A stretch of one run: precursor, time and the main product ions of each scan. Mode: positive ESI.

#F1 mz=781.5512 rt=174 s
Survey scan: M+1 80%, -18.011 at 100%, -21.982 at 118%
strong (>30%): 262.0491
medium (5-30%): 184.0686 781.5560
weak (<5%): 244.0396 264.0502 506.6065 763.5506

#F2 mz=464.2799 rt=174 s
strong (>30%): 126.0234 161.1372 189.1670 201.1662 208.0504 292.2990 339.2776 356.1991 368.1931 446.3028
medium (5-30%): 73.0481 149.1224 161.1229 163.1430 175.1390 201.1522 243.2038 254.0694

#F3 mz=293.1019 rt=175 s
strong (>30%): 136.0609 136.0773
medium (5-30%): 112.0412 116.0705

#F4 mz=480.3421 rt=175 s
strong (>30%): 86.0935 104.1072 184.0781 240.0997
medium (5-30%): 44.0514 60.0775 71.0467 97.1046 125.0048 166.0618 181.0195 240.1193 306.7538 339.2414 339.2543 339.2828 339.3061 434.3431

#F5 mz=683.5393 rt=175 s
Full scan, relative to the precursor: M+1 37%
strong (>30%): 184.0685 683.5455
medium (5-30%): 86.0948 96.9177 104.1072 255.1389 500.4732 624.4454 624.4841 625.5099

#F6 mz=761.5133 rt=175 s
strong (>30%): 184.0762
medium (5-30%): 185.0766 703.5621 703.5919 717.5751

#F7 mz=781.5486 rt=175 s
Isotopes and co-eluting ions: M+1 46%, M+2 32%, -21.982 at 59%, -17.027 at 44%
strong (>30%): 262.0444
medium (5-30%): 184.0666 761.5556 761.5789 761.6448 781.5477
weak (<5%): 261.2239 723.5311 723.5727 761.4858 763.5579

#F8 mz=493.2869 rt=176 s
strong (>30%): 105.1032 109.1008 136.0494 136.0642 155.0068 184.0761 339.2879 339.3034 475.2782 475.4804

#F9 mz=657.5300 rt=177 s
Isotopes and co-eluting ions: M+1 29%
strong (>30%): 184.0628 657.5364
medium (5-30%): 236.2352 474.4698 598.4624

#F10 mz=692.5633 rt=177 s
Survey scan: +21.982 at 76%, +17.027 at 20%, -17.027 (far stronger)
strong (>30%): 184.0723 185.0746
medium (5-30%): 186.0796 187.0739 674.5519
weak (<5%): 86.0948 104.1072 105.1089 342.6950 638.0910 657.4824 657.5292 657.5580

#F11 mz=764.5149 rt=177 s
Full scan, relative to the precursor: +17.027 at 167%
strong (>30%): 764.5094
medium (5-30%): 184.0723 185.0822 488.3065 623.5011 623.5186 746.5682

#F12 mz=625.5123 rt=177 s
strong (>30%): 67.0559 184.0722 203.1720 339.2748 339.2955
medium (5-30%): 79.0516 81.0683 93.0693 95.0824 105.0657 107.0831 121.0970 133.0988 135.1134 221.0740 265.2523 341.3071 526.2893

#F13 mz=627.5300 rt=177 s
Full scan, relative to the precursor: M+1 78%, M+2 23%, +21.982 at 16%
strong (>30%): 341.3019
medium (5-30%): 95.0851 133.0988 137.1366 147.1128 149.1292 203.1720 215.1862 241.1917 265.2477 285.2782 339.2852 340.2746 363.1036 395.2843 503.4827 625.5024

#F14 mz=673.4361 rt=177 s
strong (>30%): 184.0741
weak (<5%): 627.5073

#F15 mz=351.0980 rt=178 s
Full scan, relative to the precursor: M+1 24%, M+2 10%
strong (>30%): 70.0670 85.0082 85.0238 91.0564 113.0117 114.0418 131.0175 159.0977 176.0683 185.0728 203.0741 203.0862
medium (5-30%): 80.9432 95.0455 98.0555 99.0543 114.8927 115.0509

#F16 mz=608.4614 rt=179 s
strong (>30%): 184.0782 608.4701
medium (5-30%): 104.1087 590.4149 590.4423 590.4730
weak (<5%): 133.0844 185.0728 258.0992 588.4464 606.4509 606.5305

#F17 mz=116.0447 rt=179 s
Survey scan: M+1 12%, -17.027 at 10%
strong (>30%): 43.0213 58.0655 59.0775 59.9926
medium (5-30%): 44.0113 70.0635 74.9289 86.1013

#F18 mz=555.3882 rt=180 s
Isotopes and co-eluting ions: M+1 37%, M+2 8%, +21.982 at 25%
strong (>30%): 184.0780
medium (5-30%): 60.0775 71.0372 86.0921 125.0001 179.0396 285.0410 393.0441 414.2876 448.0320

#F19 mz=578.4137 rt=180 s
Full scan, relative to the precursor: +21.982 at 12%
strong (>30%): 104.1086 184.0780 560.3967 578.4093
weak (<5%): 98.9158 112.8981 519.3204

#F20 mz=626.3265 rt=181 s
strong (>30%): 362.0735 362.0869 626.3287
medium (5-30%): 288.0453 288.0620 339.2801 340.2851 340.3058 344.0724
weak (<5%): 67.0490 104.1043 109.0934 184.0799 203.1721 234.1534 264.2646 266.0838 288.0286

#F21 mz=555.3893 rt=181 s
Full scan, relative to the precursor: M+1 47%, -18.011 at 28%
strong (>30%): 184.0685
medium (5-30%): 504.3282 522.3575
weak (<5%): 104.1014 125.0016

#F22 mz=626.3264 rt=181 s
strong (>30%): 340.2877 344.0646 344.0698 362.0789 362.1109
medium (5-30%): 81.0670 91.0510 104.1000 120.0894 136.0559 184.0628 184.0704 184.0818 288.0477 339.2853 340.2981 344.0933 361.0929

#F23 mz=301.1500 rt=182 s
strong (>30%): 70.0658 240.2303
medium (5-30%): 84.0534 98.0582 124.0874 124.0968 151.0954 152.0763 166.0979 169.0996 181.1120 183.1773

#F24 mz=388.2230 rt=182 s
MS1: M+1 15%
strong (>30%): 101.0615 137.0395 210.1839 251.1368 251.1547 268.1715 285.2047
medium (5-30%): 71.0822 83.0823 95.0906 97.0077 116.0675 129.0512 162.0088 179.0472 285.2285 296.1458 315.0938

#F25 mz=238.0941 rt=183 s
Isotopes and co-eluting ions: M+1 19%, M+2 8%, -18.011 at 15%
strong (>30%): 120.0784 165.0671
medium (5-30%): 60.0535 82.0619 105.0440 122.0700 133.0404 147.0684 150.0709 175.0476 175.0625 175.0699 192.0886 220.0804
weak (<5%): 45.0351 59.0472 67.0535 95.0494

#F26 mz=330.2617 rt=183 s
strong (>30%): 60.0796 85.0301 91.0509 92.0512 93.0625 120.0800 136.0673 227.1237 266.0629

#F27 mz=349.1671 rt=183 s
strong (>30%): 122.0669 144.0490 206.1290
medium (5-30%): 57.0696 112.8995 144.0338

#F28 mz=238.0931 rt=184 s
strong (>30%): 120.0801 165.0654 192.0848
medium (5-30%): 60.0546 105.0469 122.0685 133.0437 147.0668 150.0658 163.0585 164.0541 175.0719 178.0650 195.0683 220.0806
weak (<5%): 56.0498 59.0515 80.0479

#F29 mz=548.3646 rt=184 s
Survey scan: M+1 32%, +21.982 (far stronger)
strong (>30%): 104.1100 184.0722 530.3460
medium (5-30%): 86.0934 166.0653 185.0745 264.2690 266.0905 284.1116 505.2151 505.2467 505.2688 530.3040 546.3248 546.3577
weak (<5%): 95.0769 105.1161 106.1140

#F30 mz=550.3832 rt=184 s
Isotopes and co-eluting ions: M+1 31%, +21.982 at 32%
strong (>30%): 104.1086 184.0703
medium (5-30%): 86.0934 367.3116 532.3641
weak (<5%): 60.0829 177.0427 258.1056 532.3348 548.3928

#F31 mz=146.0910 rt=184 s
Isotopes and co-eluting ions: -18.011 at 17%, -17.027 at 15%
strong (>30%): 44.0523
medium (5-30%): 104.0698

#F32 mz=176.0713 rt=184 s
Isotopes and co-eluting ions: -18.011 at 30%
strong (>30%): 58.9943 130.0716 131.0639
medium (5-30%): 55.0549 70.0669 73.0348 74.0047 84.0418 86.9862 104.0512 133.0518

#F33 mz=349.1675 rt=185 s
strong (>30%): 122.0747 144.0508 206.1250
medium (5-30%): 57.0686 124.0889 144.0693 289.1050

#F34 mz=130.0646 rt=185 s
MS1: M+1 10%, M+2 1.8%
strong (>30%): 77.0417 103.0560 130.0669
medium (5-30%): 51.0234 83.0630 84.0882 101.0360 102.0485 128.0570

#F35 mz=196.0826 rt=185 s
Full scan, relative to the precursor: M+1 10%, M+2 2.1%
strong (>30%): 152.0555 181.0629
medium (5-30%): 98.0596 153.0500 153.0622 165.0672 180.0451 196.0863

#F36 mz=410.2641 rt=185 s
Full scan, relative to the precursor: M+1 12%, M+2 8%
strong (>30%): 238.2545
medium (5-30%): 44.0485 256.2488 256.2668 392.2422

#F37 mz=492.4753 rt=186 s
strong (>30%): 104.1043 184.0799 236.2351 264.2600 264.2828 339.2930
medium (5-30%): 125.0079 224.2424 254.2350 254.2440 282.2696 282.2838 415.2434 474.2829

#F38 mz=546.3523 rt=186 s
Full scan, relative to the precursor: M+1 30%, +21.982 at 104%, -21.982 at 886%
strong (>30%): 104.1043 184.0761 528.3353
medium (5-30%): 528.3676
weak (<5%): 86.0921 105.1089 124.9969 185.0745 186.0795 258.1057 258.1170 363.2831 487.2698 487.2915

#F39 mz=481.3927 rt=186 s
strong (>30%): 340.2849
medium (5-30%): 44.0504 140.1395
weak (<5%): 95.0783 136.0509 149.1308 184.0589 185.0745 247.2570 265.2477 308.2986 309.2986 339.2799 340.3264

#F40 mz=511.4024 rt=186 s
strong (>30%): 104.1086 105.1089 184.0665 185.0783 493.3589
medium (5-30%): 86.0921 86.0999 328.2973 434.3017 493.3152

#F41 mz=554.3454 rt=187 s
strong (>30%): 104.1086 184.0722 340.0361 536.3530
medium (5-30%): 58.0590 105.1103 177.0408 177.0539 179.0396 181.0363 283.0586 286.0405 338.0335 340.0465 342.1201 393.0523 395.0524 542.3185

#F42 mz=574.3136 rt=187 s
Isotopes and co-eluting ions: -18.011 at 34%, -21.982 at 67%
strong (>30%): 104.1000 104.1071 262.0487 556.2957 556.3222 574.3203

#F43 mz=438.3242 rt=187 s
strong (>30%): 266.2808 284.2988
medium (5-30%): 44.0485 364.2585 364.2719 420.2868
weak (<5%): 155.0155

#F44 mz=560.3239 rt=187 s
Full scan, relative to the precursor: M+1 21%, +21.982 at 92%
strong (>30%): 86.0986 104.1028 104.1143 184.0665 184.0798 266.2740 501.2086 501.2338
medium (5-30%): 266.3015 284.2774 284.3059 326.7282 438.2906 501.2715

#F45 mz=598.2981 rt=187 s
strong (>30%): 362.0840 540.2426 598.2936
medium (5-30%): 101.0727 104.1000 112.8980 136.0657 166.0580 184.0760 200.0912 242.1507 243.1313 248.8039 262.0419 262.0533 266.0905 344.0827 580.2727

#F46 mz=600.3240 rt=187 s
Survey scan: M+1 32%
strong (>30%): 362.0840 600.3198
medium (5-30%): 104.1100 184.0798 262.0533 313.2754 314.2835 344.0696
weak (<5%): 71.0881 81.0708 86.0921 86.0999 114.9016 133.0826 266.0928 314.2586 415.2519 582.3293

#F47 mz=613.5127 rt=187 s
strong (>30%): 83.0861 93.0666 133.0891 136.0575 203.1720 264.2531 282.0429 327.2796 327.2898 339.2851 339.2980 356.0662 357.0586 358.0497 358.0710 361.0793 600.3198

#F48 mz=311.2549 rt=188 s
strong (>30%): 130.0444
medium (5-30%): 54.0347 59.0580 60.0666 88.0023 91.0509 92.0594 100.0342 101.0430 102.0356 128.0506 129.0543 136.0689 146.0647 174.0618 175.0644 176.0531 177.1062

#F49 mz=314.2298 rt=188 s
strong (>30%): 85.0262
medium (5-30%): 91.0536 130.0540 133.0469 133.0566 137.0723 180.0808 182.0966 199.0588 201.0583 268.0908

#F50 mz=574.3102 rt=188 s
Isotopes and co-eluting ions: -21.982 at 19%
strong (>30%): 262.0532 574.3100
medium (5-30%): 104.1014 182.0795 184.0683 184.0874 262.0282 313.2629 478.3216 520.3197 520.3389 520.3646 556.3187

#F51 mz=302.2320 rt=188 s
strong (>30%): 70.0634 85.0262 142.0926 170.0840
medium (5-30%): 120.0723 125.0707 133.0453 152.0831

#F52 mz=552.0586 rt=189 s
strong (>30%): 71.0395 104.1014 104.1100 177.0333 184.0721 285.0384 287.0538 340.0542 499.0715
medium (5-30%): 73.0312 177.0520 179.0320 179.0470 181.0344 240.0973 284.0476 336.0367 338.0360

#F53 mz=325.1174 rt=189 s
strong (>30%): 101.0515 104.0469 111.0468 116.0493 155.0662

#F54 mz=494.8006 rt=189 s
strong (>30%): 104.1057 184.0722
medium (5-30%): 86.0947 476.3109
weak (<5%): 60.0808 125.0000 258.1102

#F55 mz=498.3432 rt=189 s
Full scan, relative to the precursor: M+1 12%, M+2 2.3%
strong (>30%): 104.1086 105.1103 184.0722 185.0783 186.0757 498.3468
medium (5-30%): 86.0947 106.1140 124.9953 315.2708 480.3369 494.3146
weak (<5%): 60.0797 87.0990 258.1102 421.2727 476.3232

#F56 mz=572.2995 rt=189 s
strong (>30%): 89.0574 104.1071 184.0722 262.0465 301.1214 510.3513 510.3989

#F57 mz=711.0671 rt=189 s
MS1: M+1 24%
strong (>30%): 336.0419 338.0439 340.0388 389.0648 391.0602 393.0385 393.0608 444.0432 446.0472 446.0739
medium (5-30%): 232.0358 285.0433 336.0754 340.0258 340.0699 389.0869 392.0529 442.0497

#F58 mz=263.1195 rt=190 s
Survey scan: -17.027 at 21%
strong (>30%): 58.9911 91.0483 91.0590 100.0188 113.0265 115.0161 116.0160 119.0920 128.0490 132.0536 144.0069 149.0794 160.0330 199.0986 203.0399 204.0925 232.0786 245.0809

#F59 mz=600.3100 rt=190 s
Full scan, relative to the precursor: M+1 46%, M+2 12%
strong (>30%): 600.3096
medium (5-30%): 104.1028 104.1086 184.0818 208.0766 266.1021 285.0077 288.0476 314.2736 344.0671 362.0547 362.0814 362.1242 364.0762 476.2894 476.3201 494.3177
weak (<5%): 60.0764

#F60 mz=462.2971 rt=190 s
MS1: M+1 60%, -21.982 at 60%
strong (>30%): 73.0409 112.8951 184.0761 341.0113 341.0269

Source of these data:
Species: Homo sapiens
MS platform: ABI Sciex 6600 TripleTOF
Study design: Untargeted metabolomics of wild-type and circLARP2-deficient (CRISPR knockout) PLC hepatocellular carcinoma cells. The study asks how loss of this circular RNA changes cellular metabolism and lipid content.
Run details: genotype: circLARP2 knockout; material: Cultured cells; strain: PLC/PRF/5 (PLC) hepatocellular carcinoma cell line; chromatography: HILIC; ACQUITY UPLC BEH Amide (100 x 2.1mm,1.7um)
Project: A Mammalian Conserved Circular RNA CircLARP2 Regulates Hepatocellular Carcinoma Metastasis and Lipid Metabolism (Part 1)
